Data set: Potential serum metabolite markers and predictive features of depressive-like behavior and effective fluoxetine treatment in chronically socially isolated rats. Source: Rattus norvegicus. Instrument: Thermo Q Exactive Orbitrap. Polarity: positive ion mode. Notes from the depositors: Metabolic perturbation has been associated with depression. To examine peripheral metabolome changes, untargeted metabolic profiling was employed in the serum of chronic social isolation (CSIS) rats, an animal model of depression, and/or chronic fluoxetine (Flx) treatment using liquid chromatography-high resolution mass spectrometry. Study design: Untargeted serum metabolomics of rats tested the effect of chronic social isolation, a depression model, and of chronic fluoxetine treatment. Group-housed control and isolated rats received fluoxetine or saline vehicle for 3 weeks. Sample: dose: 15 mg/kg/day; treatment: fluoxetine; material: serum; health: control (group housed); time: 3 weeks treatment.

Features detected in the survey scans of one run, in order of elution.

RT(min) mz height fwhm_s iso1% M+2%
2.74 167.0811 3.2e4 23 - -
2.80 400.1146 1.6e6 13 - -
2.80 144.9818 1.5e6 39 5 -
2.80 255.1331 6.4e5 10 - -
2.80 414.1301 6.2e5 13 - -
2.80 208.0965 4.9e5 16 - -
2.80 402.1114 4.8e5 10 - -
2.80 245.0945 4.5e5 10 - -
2.80 105.0421 3.6e5 23 - -
2.80 176.0914 3.3e5 10 - -
2.80 308.2208 2.9e5 20 - -
2.80 251.0841 2.8e5 10 - -
2.80 204.0863 2.3e5 23 - -
2.80 173.0847 1.9e5 13 - -
2.80 124.0755 1.7e5 13 - -
2.80 150.0543 1.1e5 30 - -
2.80 174.0759 9.3e4 13 - -
2.85 148.0753 1.3e6 13 - -
2.85 513.2975 2.1e5 13 - -
2.85 496.2712 1.3e5 13 - -
2.85 83.0683 1.0e5 13 - -
2.90 704.2113 8.1e5 13 - -
2.90 153.0693 4.4e5 10 - -
2.90 641.2184 2.4e5 16 - -
2.90 652.4095 1.1e5 13 - -
2.96 749.2029 1.6e6 16 47 70
2.96 162.0548 1.3e6 16 18 104
2.96 130.0495 1.0e6 16 - -
2.96 217.1173 9.6e5 13 - -
2.96 456.2056 4.9e5 13 - -
2.96 195.1122 4.1e5 16 - -
2.96 102.0911 3.4e5 13 - -
2.96 84.0806 3.2e5 101 - -
2.96 83.0568 2.4e5 20 - -
3.01 454.2087 1.3e6 16 - -
3.01 120.0652 3.7e5 13 - -
3.01 67.0417 2.8e5 202 - -
3.06 238.1409 1.3e6 38 - -
3.06 238.1292 9.9e5 26 - -
3.06 154.0771 9.7e5 16 - -
3.06 357.1559 9.0e5 13 - -
3.06 317.0609 7.5e5 13 - -
3.06 240.0551 5.4e5 35 - -
3.06 238.1703 3.9e5 13 - -
3.06 222.0949 3.9e5 22 - -
3.12 238.1371 1.3e6 13 - -
3.12 238.1988 9.8e5 29 - -
3.12 238.0720 9.8e5 29 - -
3.12 238.1478 9.0e5 22 - -
3.12 149.0145 5.1e5 26 - -
3.12 116.0572 4.6e5 26 - -
3.12 130.1588 4.0e5 48 - -
3.12 142.0774 3.0e5 32 - -
3.12 171.0801 2.7e5 22 - -
3.12 91.0527 2.4e5 13 - -
3.12 116.0072 2.4e5 22 - -
3.17 475.1895 1.2e6 29 24 70
3.17 125.0103 7.8e5 22 - -
3.17 172.0877 7.3e5 22 - -
3.17 101.0373 6.5e5 16 - -
3.17 177.0461 6.2e5 29 - -
3.17 152.0615 6.2e5 29 - -
3.17 237.0910 5.9e5 22 - -
3.17 248.0830 5.9e5 26 - -
3.17 207.0466 5.3e5 26 - -
3.17 91.9497 4.5e5 38 - -
3.17 182.0363 3.5e5 22 - -
3.17 127.0534 3.1e5 26 - -
3.17 179.0253 3.1e5 26 - -
3.17 154.0414 2.8e5 29 - -
3.22 116.0610 1.6e6 19 - -
3.22 168.0805 1.5e6 26 - -
3.22 138.9943 9.4e5 26 - -
3.22 143.0853 8.9e5 26 - -
3.22 130.0774 8.2e5 26 - -
3.22 114.0102 7.4e5 19 - -
3.22 118.0648 6.7e5 26 - -
3.22 143.0069 6.0e5 26 - -
3.22 137.0141 5.8e5 26 - -
3.22 144.0565 5.5e5 22 - -
3.22 130.0649 4.5e5 26 - -
3.22 185.1196 4.1e5 26 - -
3.22 60.2738 3.9e5 26 - -
3.22 167.0390 3.3e5 32 - -
3.22 98.9994 2.6e5 32 - -
3.22 103.0531 2.6e5 19 - -
3.22 122.9983 2.6e5 29 - -
3.22 63.0224 1.8e5 29 - -
3.27 238.0686 1.0e6 25 - -
3.27 144.0930 1.0e6 26 - -
3.27 587.1727 9.0e5 13 - -
3.27 142.0229 5.7e5 26 - -
3.27 141.0695 4.1e5 26 - -
3.27 115.0492 3.5e5 32 - -
3.27 179.0507 3.4e5 22 - -
3.27 138.0092 3.4e5 22 - -
3.27 155.0807 2.8e5 22 - -
3.27 77.0375 2.5e5 26 - -
3.27 67.0540 2.1e5 19 - -
3.38 83.0579 5.4e5 58 - -
3.44 640.4406 7.1e5 10 34 -
3.44 148.0754 7.0e5 10 - -
3.44 170.1172 4.6e5 13 - -
3.44 335.0211 2.9e5 13 - -
3.44 238.0647 2.7e5 16 - -
3.44 152.0703 2.0e5 19 - -
3.44 163.0614 1.4e5 19 - -
3.44 153.0656 1.2e5 26 - -
3.49 61.0438 7.9e5 13 - -
3.49 227.1021 4.9e5 16 - -
3.49 250.4583 4.3e5 13 - -
3.49 184.0601 3.4e5 16 - -
3.49 414.1297 2.9e5 22 - -
3.49 773.5253 2.9e5 13 - -
3.49 120.0653 2.8e5 16 - -
3.49 79.0501 2.2e5 13 - -
3.49 777.5188 2.0e5 13 - -
3.49 403.2401 1.9e5 13 - -
3.49 389.2244 1.7e5 26 - -
3.49 102.0572 9.0e4 13 - -
3.54 103.0630 1.4e6 16 - -
3.54 284.3304 1.1e6 13 - -
3.54 219.1737 3.5e5 16 - -
3.59 61.0523 5.3e5 13 - -
3.59 74.0963 4.7e5 173 - -
3.59 342.3355 3.1e5 32 - -
3.59 61.0265 3.1e5 13 - -
3.59 208.0966 2.3e5 22 - -
3.59 366.3355 1.8e5 22 - -
3.59 171.1488 1.7e5 22 - -
3.59 123.0852 1.5e5 19 - -
3.59 471.0356 1.4e5 13 - -
3.59 72.0807 1.2e5 22 - -
3.65 363.2090 1.2e6 13 - -
3.65 139.0499 1.0e6 16 - -
3.65 305.1673 8.5e5 13 - -
3.65 253.0479 8.5e5 19 - -
3.65 104.1068 8.0e5 13 - -
3.65 121.0282 6.3e5 13 - -
3.65 244.1902 3.4e5 16 - -
3.65 244.0271 3.2e5 13 - -
3.65 123.0551 2.0e5 29 - -
3.65 488.0623 1.7e5 13 - -
3.65 294.0629 1.3e5 16 - -
3.65 114.0911 1.2e5 26 - -
3.65 114.0660 6.8e4 22 - -
3.70 151.0611 5.6e5 16 - -
3.70 144.0653 4.3e5 19 - -
3.70 102.1275 1.5e5 32 - -
3.70 88.0755 1.5e5 22 - -
3.70 96.0635 1.2e5 22 - -
3.76 150.0548 4.8e5 42 - -
3.76 168.0652 4.6e5 32 - -
3.76 174.1275 1.4e5 16 - -
3.86 152.0496 8.7e5 19 - -
3.86 221.1459 7.5e5 16 - -
3.86 103.0528 3.1e5 13 - -
3.92 636.2686 1.1e6 13 - -
3.92 221.0206 9.9e5 13 - -
3.92 221.0835 9.0e5 13 - -
3.92 221.0713 8.2e5 13 - -
3.92 221.1410 8.0e5 10 - -
3.92 105.0689 7.8e5 13 - -
3.92 120.0806 7.1e5 13 - -
3.92 121.0880 3.4e5 13 - -
3.92 122.0962 2.0e5 45 - -
3.92 90.0361 1.7e5 16 - -
3.97 71.9894 1.1e6 13 - -
3.97 77.0377 1.0e6 23 - -
3.97 223.0948 9.9e5 13 - -
3.97 529.2287 9.7e5 10 - -
3.97 115.0499 9.4e5 10 - -
3.97 224.1034 8.7e5 13 - -
3.97 223.0969 8.1e5 13 - -
3.97 103.0531 7.2e5 10 - -
3.97 77.0374 6.9e5 19 - -
3.97 191.0629 6.6e5 16 - -
3.97 225.1056 6.3e5 13 - -
3.97 220.1028 6.2e5 16 - -
3.97 118.0648 5.0e5 26 - -
3.97 91.9500 3.1e5 26 - -
4.02 112.0503 5.8e5 26 - -
4.02 181.0529 2.4e5 19 - -
4.08 293.1310 6.8e5 10 - -
4.08 60.0446 5.8e5 42 - -
4.13 475.1901 1.5e6 13 - -
4.13 60.0230 1.5e6 13 - -
4.13 115.0535 1.3e6 13 - -
4.13 153.0695 1.3e6 10 - -
4.13 240.0794 1.3e6 10 - -
4.13 191.0431 1.2e6 13 - -
4.13 129.0696 1.2e6 13 - -
4.13 141.0099 1.2e6 13 - -
4.13 167.0069 1.1e6 13 - -
4.13 140.0259 9.9e5 13 - -
4.13 154.0774 7.6e5 13 - -
4.13 168.0805 7.4e5 13 - -
4.13 143.0852 7.2e5 13 - -
4.13 138.9942 7.1e5 10 - -
4.13 130.0775 5.7e5 10 - -
4.13 143.0070 5.4e5 10 - -
4.13 144.0930 5.0e5 13 - -
4.13 142.0230 4.5e5 13 - -
4.13 177.0463 4.2e5 19 - -
4.13 248.0830 3.6e5 10 - -
4.13 182.0364 3.1e5 13 - -
4.13 149.0145 2.5e5 10 - -
4.13 60.2738 2.4e5 10 - -
4.13 91.0531 2.1e5 26 - -
4.13 67.0535 1.9e5 10 - -
4.18 64.0158 5.2e5 40 - -
4.18 79.0289 2.5e5 58 - -
4.24 242.1115 3.2e5 16 - -
4.29 517.3295 1.6e6 17 - -
4.29 500.3029 1.0e6 17 29 -
4.29 464.2816 7.3e5 17 - -
4.29 482.2922 4.2e5 13 - -
4.29 232.1544 2.9e5 13 - -
4.29 162.0580 1.9e5 27 - -
4.29 647.3382 1.4e5 13 - -
4.29 146.0598 6.4e4 20 - -
4.29 174.0759 4.5e4 24 - -
4.35 522.2851 1.8e5 13 32 -
4.35 375.3363 1.4e5 17 - -
4.35 74.0599 8.1e4 13 - -
4.35 83.0699 6.2e4 30 - -
4.35 132.0805 5.5e4 24 - -
4.40 188.2005 1.5e6 13 11 -
4.40 531.3087 3.4e5 17 22 -
4.40 137.0456 1.9e5 17 - -
4.40 318.2799 1.9e5 13 - -
4.40 256.2623 1.6e5 13 - -
4.40 515.3135 1.1e5 20 - -
4.40 83.0678 8.3e4 50 - -
4.40 162.0546 7.9e4 20 - -
4.40 242.0113 6.6e4 13 - -
4.40 74.0589 6.0e4 13 - -
4.40 61.0412 5.9e4 27 - -
4.40 166.0651 5.0e4 24 - -
4.40 409.1778 5.0e4 20 - -
4.40 83.0399 4.9e4 43 - -
4.40 63.2740 4.9e4 17 - -
4.40 103.0631 4.6e4 30 - -
4.40 147.9834 4.4e4 27 - -
4.40 161.1070 3.9e4 14 - -
4.46 60.0446 5.4e5 24 - -
4.46 83.0578 4.4e5 30 - -
4.46 423.2298 3.8e5 14 21 -
4.46 400.1147 2.7e5 24 23 27
4.46 178.1335 1.7e5 14 - -
4.46 229.1182 1.5e5 20 - -
4.46 233.1126 1.5e5 17 - -
4.46 83.0511 8.5e4 20 - -
4.46 220.0813 7.6e4 20 - -
4.46 174.0506 7.4e4 14 - -
4.46 304.1285 6.9e4 17 - -
4.46 235.0890 6.5e4 17 - -
4.46 305.0861 6.1e4 20 - -
4.46 222.1846 4.6e4 17 - -
4.46 177.0656 3.8e4 20 - -
4.46 147.0914 2.7e4 40 - -
4.46 180.0473 2.6e4 33 - -
4.52 449.2457 1.0e6 14 28 -
4.52 168.0652 8.9e5 30 9 -
4.52 334.2942 8.4e5 17 18 -
4.52 329.1091 6.3e5 17 12 10
4.52 230.2475 4.0e5 14 - -
4.52 423.1938 2.8e5 17 16 -
4.52 196.1692 2.5e5 14 - -
4.52 279.1153 2.5e5 17 - -
4.52 132.0442 1.9e5 24 - -
4.52 366.3355 1.7e5 24 - -
4.52 265.1285 1.4e5 20 - -
4.52 370.3669 1.4e5 23 - -
4.52 180.1380 9.3e4 53 - -
4.52 267.1336 8.7e4 27 - -
4.52 390.3352 8.3e4 30 - -
4.52 200.0915 7.8e4 17 - -
4.52 184.0601 7.1e4 24 - -
4.52 221.1280 5.9e4 33 - -
4.52 202.1431 5.6e4 14 - -
4.52 208.0967 4.7e4 24 - -
4.52 131.1622 4.0e4 20 - -
4.52 60.0809 3.5e4 93 - -
4.52 188.0702 3.0e4 33 - -
4.52 100.0214 2.9e4 17 - -
4.58 239.1199 1.6e5 17 - -
4.58 434.3826 1.2e5 17 - -
4.58 139.1308 7.2e4 13 - -
4.58 600.3723 5.8e4 17 - -
4.58 285.1434 4.7e4 20 - -
4.58 378.0776 4.4e4 23 - -
4.58 862.6201 3.8e4 20 - -
4.58 183.0683 3.6e4 23 - -
4.58 163.1227 3.2e4 24 - -
4.58 480.2769 3.0e4 27 - -
4.58 197.0683 2.9e4 13 - -
4.58 136.0214 2.6e4 37 - -
4.63 175.0863 1.0e6 20 11 -
4.63 248.0693 8.9e5 23 7 3
4.63 151.0863 7.8e5 23 7 -
4.63 312.1293 3.9e5 13 11 -
4.63 478.1050 3.9e5 20 19 -
4.63 231.0429 2.6e5 20 - -
4.63 151.1227 2.4e5 20 - -
4.63 180.0877 2.1e5 17 - -
4.63 150.1275 2.0e5 13 - -
4.63 134.0539 1.7e5 13 - -
4.63 461.0783 1.5e5 17 - -
4.63 134.0557 1.4e5 20 - -
4.63 317.1851 1.3e5 17 22 -
4.63 268.1030 1.1e5 13 - -
4.63 83.0519 8.9e4 20 - -
4.63 157.0758 6.9e4 20 - -
4.63 133.0520 6.5e4 27 - -
4.63 498.2875 6.0e4 30 - -
4.63 134.0522 5.3e4 17 - -
4.63 249.1015 4.9e4 13 - -
4.63 281.0946 4.5e4 27 - -
4.63 265.0962 3.9e4 17 - -
4.63 713.0942 3.7e4 17 - -
4.63 447.2290 3.6e4 17 - -
4.63 230.2113 3.4e4 13 - -
4.63 374.2890 3.1e4 13 - -
4.63 116.0493 3.0e4 17 - -
4.63 281.1058 2.5e4 13 - -
4.69 104.1068 6.9e5 43 - -
4.69 708.1404 5.6e5 17 29 15
4.69 406.3516 5.0e5 17 27 -
4.69 74.0963 5.0e5 37 - -
4.69 118.0649 3.7e5 27 9 -
4.69 136.0391 2.8e5 17 7 -
4.69 106.0650 2.4e5 23 - -
4.69 135.0569 9.5e4 20 - -
4.69 691.1140 5.7e4 17 - -
4.69 364.0955 5.7e4 10 - -
4.69 215.9955 5.2e4 20 - -
4.69 156.0416 4.0e4 30 - -
4.69 117.0571 3.9e4 27 - -
4.69 194.0922 2.8e4 20 - -
4.69 543.0355 2.8e4 20 - -
4.69 63.0440 2.4e4 76 - -
4.74 131.0449 1.1e5 17 - -
4.80 306.2630 6.6e5 20 18 -
4.80 154.0495 1.4e5 27 - -
4.80 234.0061 1.1e5 20 - -
4.80 183.1571 2.3e4 20 - -
4.85 102.0660 1.5e6 80 - -
4.85 121.0394 4.6e5 16 - -
4.85 209.0723 3.2e5 16 11 -
4.85 137.0455 2.8e5 16 - -
4.85 191.0811 2.0e5 16 - -
4.85 297.1007 1.5e5 30 - -
4.85 184.0966 1.4e5 20 - -
4.85 245.0912 1.2e5 30 - -
4.85 140.0471 7.1e4 13 - -
4.85 200.2006 6.8e4 13 - -
4.85 214.0161 6.0e4 30 - -
4.85 251.0323 4.3e4 20 - -
4.85 330.1650 4.2e4 13 - -
4.85 370.3306 3.2e4 23 - -
4.85 372.3460 2.9e4 16 - -
4.85 145.0686 2.0e4 26 - -
4.85 119.0602 1.8e4 40 - -
4.91 116.0704 6.0e5 69 - -
4.91 86.0598 2.7e5 192 - -
4.91 280.1535 2.6e5 13 - -
4.91 308.1165 1.2e5 16 - -
4.91 125.1071 7.5e4 20 - -
4.91 378.3203 7.0e4 16 - -
4.91 199.1438 4.4e4 20 - -
4.91 257.9797 4.2e4 10 - -
4.91 227.0834 4.2e4 46 - -
4.91 151.0961 3.8e4 99 - -
4.91 278.1048 3.2e4 13 - -
4.91 172.1328 2.4e4 13 - -
4.91 316.2838 2.3e4 30 - -
4.91 126.0910 1.9e4 23 - -
4.91 285.3341 1.9e4 53 - -
4.96 144.1380 8.5e5 13 9 -
4.96 88.0391 5.6e5 53 - -
4.96 334.2942 4.1e5 16 22 -
4.96 225.1228 3.5e5 20 11 -
4.96 67.0417 1.6e5 16 - -
4.96 243.1333 1.3e5 20 - -
4.96 301.1384 9.9e4 30 - -
4.96 199.0210 9.5e4 23 - -
4.96 585.2697 8.6e4 20 - -
4.96 151.0580 7.7e4 46 - -
4.96 137.0586 5.9e4 13 - -
4.96 421.0570 3.7e4 20 - -
4.96 274.0221 3.2e4 20 - -
4.96 146.0809 1.9e4 33 - -
5.02 194.0656 5.9e5 23 6 -
5.02 177.0391 5.8e5 23 7 -
5.02 219.1739 5.4e5 20 16 -
5.02 291.0484 1.7e5 26 - -
5.02 129.0180 1.3e5 26 - -
5.02 83.0686 8.1e4 53 - -
5.02 564.0637 6.0e4 20 - -
